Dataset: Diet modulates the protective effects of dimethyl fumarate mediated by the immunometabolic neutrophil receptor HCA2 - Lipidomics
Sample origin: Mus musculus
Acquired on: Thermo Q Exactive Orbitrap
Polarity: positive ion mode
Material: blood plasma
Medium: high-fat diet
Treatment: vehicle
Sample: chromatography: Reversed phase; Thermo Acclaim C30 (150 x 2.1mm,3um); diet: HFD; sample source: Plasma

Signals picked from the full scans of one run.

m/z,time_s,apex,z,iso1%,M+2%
1717.5168,1265,7.8e6,-,-,-
949.7473,1265,4.3e6,-,-,-
897.7327,1265,3.7e6,-,-,-
1839.6240,1265,2.4e6,-,-,-
631.5655,1268,8.9e6,-,-,-
943.8457,1268,6.8e6,1,94,-
975.7612,1268,3.0e6,-,-,-
580.5373,1270,8.8e6,-,-,-
1079.9446,1270,6.8e6,1,69,-
395.3668,1270,3.6e6,-,-,-
966.8446,1270,2.1e6,-,-,-
1054.9354,1270,2.0e6,-,-,-
273.2572,1276,7.2e6,1,20,-
259.2416,1276,6.9e6,-,-,-
257.2259,1276,6.7e6,-,-,-
1348.1882,1276,5.4e6,-,-,-
299.2729,1276,3.1e6,-,-,-
255.2099,1276,1.5e6,-,-,-
271.2413,1276,1.3e6,-,-,-
617.5482,1276,9.2e5,-,-,-
1351.2039,1279,1.0e7,1,90,-
2040.7352,1279,9.9e6,1,155,102
838.7832,1279,3.7e6,1,72,-
895.7711,1279,2.9e6,1,82,-
2714.3226,1279,2.0e6,1,161,-
922.7865,1279,1.6e6,-,-,-
942.8491,1281,7.3e6,-,-,-
860.8066,1281,5.5e6,1,69,-
561.5230,1281,3.5e6,-,-,-
1007.8850,1281,2.7e6,-,-,-
699.6071,1284,8.6e6,-,-,-
589.5545,1284,5.3e6,-,-,-
701.6188,1284,1.5e6,-,-,-
1345.1612,1286,1.1e7,-,-,-
982.8765,1286,9.2e6,1,53,-
305.2470,1286,8.8e6,1,18,-
961.8197,1286,3.3e6,1,60,-
1273.1677,1289,5.9e6,1,41,-
1272.1634,1289,4.6e6,-,-,-
314.2915,1289,2.2e6,-,-,-
386.3769,1289,1.8e6,-,-,-
1989.7963,1292,8.2e6,1,132,92
2617.3373,1292,3.3e6,1,126,-
2015.8065,1292,2.6e6,-,-,-
301.2882,1292,2.4e6,-,-,-
327.3035,1292,2.2e6,-,-,-
258.2290,1292,1.8e6,-,-,-
892.8315,1295,6.4e6,1,63,-
866.8157,1295,2.5e6,1,50,-
1395.2548,1295,1.2e6,-,-,-
1977.7995,1298,9.6e6,1,153,-
589.5549,1298,9.6e6,1,35,-
918.8472,1298,8.5e6,1,75,-
723.6039,1298,8.4e6,1,60,22
944.8631,1298,7.0e6,1,75,-
1356.2350,1298,5.0e6,-,-,-
1031.9496,1298,4.7e6,-,-,-
1951.7823,1298,4.2e6,1,127,109
893.7928,1298,4.0e6,1,54,-
744.6645,1298,3.9e6,-,-,-
563.5393,1298,3.2e6,1,53,-
1995.7577,1298,2.7e6,1,114,-
938.8536,1298,2.2e6,-,-,-
1373.1913,1298,2.1e6,-,-,-
643.6013,1298,1.6e6,-,-,-
367.3357,1298,9.6e5,-,-,-
923.8015,1298,8.8e5,-,-,-
914.8531,1300,1.0e7,1,67,-
565.5550,1300,9.8e6,1,35,-
970.8793,1300,6.1e6,1,78,-
867.7777,1300,5.5e6,-,-,-
1008.8960,1300,3.7e6,1,72,51
654.6187,1300,3.0e6,-,-,-
1945.7394,1300,2.7e6,-,-,-
608.5685,1300,1.6e6,-,-,-
663.4544,1300,1.0e6,-,-,-
1348.1857,1303,1.1e7,-,-,-
1279.2022,1303,9.1e6,1,56,-
1350.1985,1303,8.5e6,1,53,-
1357.2454,1303,6.9e6,-,-,-
651.6064,1303,6.0e6,-,-,-
940.8690,1303,5.0e6,1,63,-
1359.2576,1303,3.9e6,1,39,-
919.8083,1303,2.9e6,1,62,-
659.5980,1303,2.8e6,-,-,-
1311.1785,1303,2.8e6,-,-,-
1993.8258,1303,2.7e6,-,-,-
1045.9629,1303,2.2e6,1,89,-
1081.9587,1303,1.7e6,1,73,-
372.3707,1303,1.3e6,-,-,-
662.6173,1303,8.5e5,-,-,-
989.8499,1306,5.4e6,-,-,-
945.8227,1306,1.5e6,-,-,-
920.8613,1309,4.0e6,1,61,-
1968.8204,1309,3.8e6,-,-,-
858.8278,1309,2.4e6,1,58,-
966.8851,1309,2.3e6,1,57,-
832.8116,1309,1.8e6,-,-,-
894.8493,1309,1.8e6,-,-,-
663.6083,1309,1.1e6,-,-,-
644.6048,1309,1.1e6,-,-,-
864.8366,1312,8.0e6,1,61,-
591.5707,1312,7.3e6,1,39,-
942.8848,1312,5.3e6,-,-,-
972.8948,1312,5.3e6,1,58,-
287.2728,1312,5.2e6,-,-,-
946.8789,1312,4.4e6,1,87,-
652.6108,1312,3.3e6,1,28,-
869.7895,1312,2.2e6,-,-,-
386.3769,1312,1.2e6,-,-,-
1299.2542,1314,8.9e6,-,-,-
617.5861,1314,8.2e6,1,44,-
737.6948,1314,5.6e6,1,57,-
2596.4254,1314,4.7e6,-,-,-
921.8240,1314,2.4e6,-,-,-
370.3296,1314,1.7e6,-,-,-
839.8246,1314,1.6e6,-,-,-
1962.8665,1314,1.6e6,-,-,-
873.8236,1314,1.4e6,-,-,-
998.9111,1314,1.1e6,-,-,-
1955.8070,1317,1.1e7,1,147,-
993.9365,1317,8.0e6,-,-,-
746.6806,1317,6.8e6,-,-,-
647.5737,1317,5.8e6,1,49,-
1929.7951,1317,5.6e6,1,138,-
895.8085,1317,4.4e6,1,64,-
1341.2927,1317,4.2e6,1,52,-
751.6363,1317,2.6e6,-,-,-
1942.8036,1317,2.1e6,-,-,-
968.8449,1317,1.4e6,1,79,-
872.8429,1317,8.6e5,-,-,-
898.7850,1320,1.0e7,1,64,-
900.8007,1320,9.8e6,1,58,-
872.7703,1320,9.0e6,1,63,-
908.8639,1320,8.2e6,1,66,-
1291.2062,1320,7.6e6,1,88,-
876.7997,1320,7.3e6,1,50,-
896.7696,1320,5.2e6,1,59,-
965.8513,1320,4.7e6,1,48,-
922.7853,1320,4.0e6,-,-,-
991.8665,1320,3.9e6,-,-,-
695.5743,1320,3.7e6,-,-,-
924.8004,1320,3.1e6,1,64,-
1338.2037,1320,2.9e6,1,103,55
683.6523,1320,2.6e6,-,-,-
1033.9678,1320,2.3e6,1,68,-
939.8341,1320,2.2e6,-,-,-
1976.7822,1320,2.1e6,1,94,-
1290.2092,1320,2.0e6,-,-,-
879.7408,1320,1.9e6,-,-,-
687.6045,1320,1.6e6,-,-,-
877.7254,1320,1.2e6,-,-,-
688.6056,1320,1.2e6,-,-,-
881.7551,1320,1.2e6,-,-,-
1986.8595,1320,1.1e6,-,-,-
1915.7886,1320,9.7e5,1,155,-
1937.7746,1323,6.0e6,1,84,48
1312.1895,1323,5.6e6,1,97,55
1905.8037,1323,5.0e6,1,149,-
1348.2628,1323,3.7e6,-,-,-
1912.7660,1323,3.2e6,1,50,-
968.9013,1323,3.1e6,1,57,-
1963.7808,1323,3.0e6,-,-,-
1012.9265,1323,2.5e6,1,55,-
1314.2793,1323,1.9e6,1,118,-
904.8707,1323,1.9e6,1,65,-
656.6341,1323,1.7e6,-,-,-
1965.7969,1323,1.7e6,-,-,-
1266.2019,1323,1.4e6,-,-,-
930.8853,1323,1.1e6,-,-,-
970.9163,1326,5.0e6,1,65,-
1286.1769,1326,4.1e6,1,98,58
948.8961,1326,3.9e6,1,59,-
645.6187,1326,3.8e6,1,50,-
397.3827,1326,3.1e6,-,-,-
860.8439,1326,3.1e6,-,-,-
974.9116,1326,3.1e6,1,70,-
834.8280,1326,2.6e6,1,67,-
922.8804,1326,2.0e6,1,54,-
1953.7915,1326,1.7e6,-,-,-
886.8606,1326,1.5e6,1,62,-
947.8395,1326,1.2e6,1,72,-
865.7996,1326,1.1e6,-,-,-
839.7836,1326,1.1e6,-,-,-
995.9217,1326,1.0e6,-,-,-
973.8569,1326,7.7e5,-,-,-
1322.1746,1326,7.4e5,-,-,-
897.8264,1329,1.0e7,1,61,20
949.8575,1329,5.7e6,1,68,-
1000.9284,1329,1.4e6,1,71,-
901.8571,1329,1.2e6,-,-,-
927.8761,1329,1.2e6,1,63,-
979.8662,1329,7.4e5,-,-,-
1000.8769,1329,4.1e5,-,-,-
923.8424,1332,1.0e7,1,64,-
621.6187,1332,7.5e6,-,-,-
866.8556,1332,5.1e6,1,60,21
871.8110,1332,4.6e6,1,59,-
874.8583,1332,8.3e5,-,-,-
623.6260,1332,7.8e5,-,-,-
853.8017,1332,5.2e5,-,-,-
944.8494,1332,5.1e5,1,74,-
1040.9596,1332,4.9e5,-,-,-
552.5076,1332,3.3e5,-,-,-
880.8224,1332,2.3e5,-,-,-
900.8734,1332,2.0e5,-,-,-
962.9129,1335,1.0e7,1,68,24
988.9286,1335,9.7e6,1,70,25
967.8688,1335,2.9e6,1,55,-
993.8841,1335,2.3e6,1,59,18
1354.2368,1335,1.8e6,1,100,51
701.6216,1335,1.1e6,1,57,-
1019.8998,1335,6.3e5,-,-,-
849.8483,1335,3.9e5,-,-,-
964.8754,1335,2.1e5,-,-,-
936.8973,1337,3.9e6,1,61,23
1349.2777,1337,3.1e6,1,100,55
1014.9439,1337,2.3e6,1,74,-
906.8868,1337,1.4e6,1,64,-
1979.8203,1337,1.3e6,-,-,-
1948.8574,1337,1.3e6,1,75,-
941.8539,1337,9.1e5,-,-,-
2006.8475,1337,8.6e5,1,134,108
911.8417,1337,6.4e5,-,-,-
958.9188,1337,6.4e5,1,78,-
633.6171,1337,4.9e5,-,-,-
1001.8881,1337,3.2e5,1,63,-
661.6492,1337,2.3e5,-,-,-
984.9350,1337,1.9e5,-,-,-
1263.1910,1340,8.2e6,1,98,48
670.6506,1340,7.5e6,1,46,-
1306.2437,1340,6.7e6,1,101,-
675.6060,1340,3.5e6,1,51,-
1973.8698,1340,1.3e6,1,123,-
932.9034,1340,1.2e6,1,65,-
888.8769,1340,9.9e5,1,63,-
607.6033,1340,9.9e5,-,-,-
880.8711,1340,9.3e5,1,67,-
996.9332,1340,8.3e5,1,82,-
1348.1915,1340,6.8e5,1,105,64
885.8268,1340,5.9e5,-,-,-
635.6350,1340,5.2e5,-,-,-
1987.8784,1340,4.9e5,1,65,-
937.8575,1340,4.3e5,1,88,-
914.8935,1340,3.1e5,-,-,-
521.5117,1340,2.7e5,-,-,-
921.7778,1340,2.4e5,-,-,-
870.7602,1340,2.1e5,-,-,-
577.5739,1340,2.0e5,-,-,-
659.6347,1340,2.0e5,-,-,-
589.5927,1340,1.9e5,-,-,-
706.8530,1340,1.9e5,-,-,-
829.7999,1340,1.7e5,-,-,-
946.9198,1343,5.6e6,1,71,24
673.6511,1343,1.7e6,1,58,-
1343.2393,1343,1.5e6,1,64,-
976.9293,1343,1.4e6,1,54,-
862.8604,1343,1.1e6,1,66,19
950.9133,1343,1.0e6,1,64,22
1002.9445,1343,7.6e5,1,71,-
867.8170,1343,5.9e5,1,48,-
920.8488,1343,5.4e5,-,-,-
929.8902,1343,5.2e5,-,-,-
1994.8483,1343,4.7e5,1,145,-
1990.9079,1343,4.1e5,-,-,-
1028.9608,1343,3.7e5,1,70,-
563.5775,1343,3.0e5,-,-,-
893.8327,1343,2.8e5,-,-,-
920.9046,1346,7.9e6,1,67,23
647.6357,1346,4.6e6,1,48,-
972.9350,1346,3.3e6,1,69,24
977.8904,1346,1.7e6,1,71,-
675.6662,1346,9.4e5,1,49,12
903.8782,1346,7.7e5,1,67,-
1212.9957,1346,5.8e5,1,83,43
1339.2933,1346,3.2e5,-,-,-
841.7999,1346,3.2e5,-,-,-
1578.4730,1346,3.1e5,-,-,-
837.8493,1346,3.1e5,-,-,-
955.9098,1346,2.7e5,-,-,-
1217.9504,1346,2.4e5,1,83,-
981.8837,1346,2.2e5,-,-,-
955.8656,1346,2.1e5,-,-,-
1007.9006,1346,2.1e5,-,-,-
621.6206,1348,6.7e6,1,46,10
925.8594,1348,6.0e6,1,64,21
951.8752,1348,3.1e6,1,66,24
876.8760,1348,2.8e5,-,-,-
786.6046,1348,1.8e5,-,-,-
894.8900,1350,4.2e6,1,63,21
899.8446,1350,3.6e6,1,59,-
650.6559,1350,6.7e5,-,-,-
1068.9946,1350,6.7e5,1,75,-
881.8346,1350,1.8e5,1,49,-
990.9475,1352,2.0e6,1,70,25
1095.0114,1352,1.2e6,1,78,32
995.9036,1352,6.3e5,1,64,17
1042.9793,1352,5.4e5,1,76,-
1099.9669,1352,3.7e5,1,83,-
972.8823,1352,2.9e5,1,73,-
960.9368,1352,2.7e5,1,77,-
1047.9338,1352,1.8e5,1,65,-
1016.9637,1354,1.1e6,1,72,28
965.9363,1354,7.1e5,1,32,-
1021.9194,1354,4.2e5,1,53,-
969.8888,1354,3.4e5,1,63,21
934.9223,1356,5.1e5,1,68,21
939.8778,1356,4.8e5,1,65,17
901.7326,1356,2.3e5,1,66,-
635.6377,1357,3.6e5,-,-,-
965.8920,1357,2.0e5,1,67,-
1331.2585,1359,2.0e6,1,106,56
1336.2121,1359,4.8e5,1,107,60
913.8624,1359,4.0e5,1,66,21
1083.0144,1359,3.5e5,1,77,-
908.9069,1359,3.2e5,1,68,34
979.9084,1360,8.6e5,1,71,28
1004.9645,1360,2.6e5,1,62,-
1121.0277,1360,2.6e5,1,81,-
1056.9955,1360,2.3e5,1,89,-
890.8961,1360,1.9e5,1,68,-
974.9538,1362,1.2e6,1,72,27
1109.0282,1362,5.1e5,1,74,-
316.1883,1362,4.4e5,-,-,-
978.9482,1362,2.7e5,1,53,17
1113.9832,1362,1.7e5,1,79,-
675.6688,1363,9.8e5,1,50,-
1000.9687,1363,3.8e5,1,69,-
1005.9229,1363,2.3e5,1,70,28
1030.9795,1363,2.0e5,1,67,-
948.9376,1364,2.3e6,1,67,22
953.8928,1364,1.9e6,1,70,23
1147.0437,1364,4.2e5,1,85,-
931.9105,1364,2.1e5,1,64,-
923.7938,1366,2.1e5,-,-,-
649.6531,1368,1.5e6,1,49,10
927.8766,1368,1.5e6,1,61,21
922.9218,1368,1.3e6,1,66,23
1097.0275,1368,1.3e6,1,82,29
1071.0115,1368,7.2e5,1,85,30
1101.9826,1368,4.5e5,1,76,34
677.6837,1368,3.8e5,1,50,-
1075.9666,1368,2.9e5,1,65,25
1123.0432,1369,1.2e6,1,82,36
1127.9984,1369,4.5e5,1,76,-
1018.9800,1369,4.2e5,1,74,28
927.7466,1369,2.5e5,-,-,-
992.9638,1372,4.1e5,1,66,23
1044.9957,1372,3.7e5,1,74,28
962.9539,1374,1.9e5,1,73,28
967.9088,1374,1.8e5,1,59,-
1399.3216,1375,3.1e5,1,107,60
1111.0437,1377,5.9e5,1,86,34
1085.0279,1377,3.4e5,1,77,35
1115.9994,1377,2.3e5,1,72,31
1149.0596,1378,2.5e5,1,85,-
981.9234,1384,5.0e5,1,77,25
1073.0264,1384,3.6e5,1,78,35
1125.0581,1385,1.5e6,1,76,32
1130.0132,1385,6.0e5,1,75,30
976.9688,1385,5.6e5,1,73,26
1099.0426,1387,9.3e5,1,74,32
1103.9975,1387,3.7e5,1,77,34
677.6846,1387,3.6e5,1,51,13
1007.9392,1387,1.8e5,1,67,28
955.9063,1388,4.6e5,1,71,22
950.9525,1388,4.3e5,1,62,22
1002.9848,1388,2.1e5,1,81,24
1047.0102,1388,1.7e5,1,82,37
1151.0730,1390,3.0e5,1,80,-
1020.9944,1392,3.2e5,1,70,28
1113.0578,1397,2.4e5,1,80,41
1139.0730,1397,1.7e5,1,81,42
1127.0732,1402,4.7e5,1,83,-
1101.0578,1403,4.0e5,1,77,31
1153.0883,1407,3.6e5,1,78,38
1132.0283,1407,2.3e5,1,80,35
1158.0433,1407,1.8e5,1,79,31
904.7496,1408,3.8e5,-,-,-
926.8199,1408,2.8e5,-,-,-
929.7609,1408,2.4e5,1,60,-
1129.0794,1408,1.7e5,1,32,-
1501.4201,1523,3.6e5,1,115,69
1506.3735,1523,1.8e5,1,115,68
1529.4512,1554,2.9e5,1,117,69
1569.4825,1555,1.9e5,1,133,80
874.7870,1594,5.7e5,1,58,-
900.8035,1594,3.8e5,1,57,-
898.7882,1594,3.7e5,1,61,-
872.7717,1594,3.6e5,1,57,-
369.3515,1621,9.0e5,1,28,-
690.6193,1621,7.4e5,1,52,13
874.7867,1621,5.5e5,1,56,-
898.7880,1621,3.7e5,1,57,-
900.8030,1621,3.7e5,1,62,-
872.7716,1621,3.4e5,1,58,-
666.6192,1621,2.1e5,1,54,-
369.3513,1634,1.3e6,1,29,-
690.6191,1634,1.1e6,1,51,14
874.7862,1634,8.4e5,1,55,-
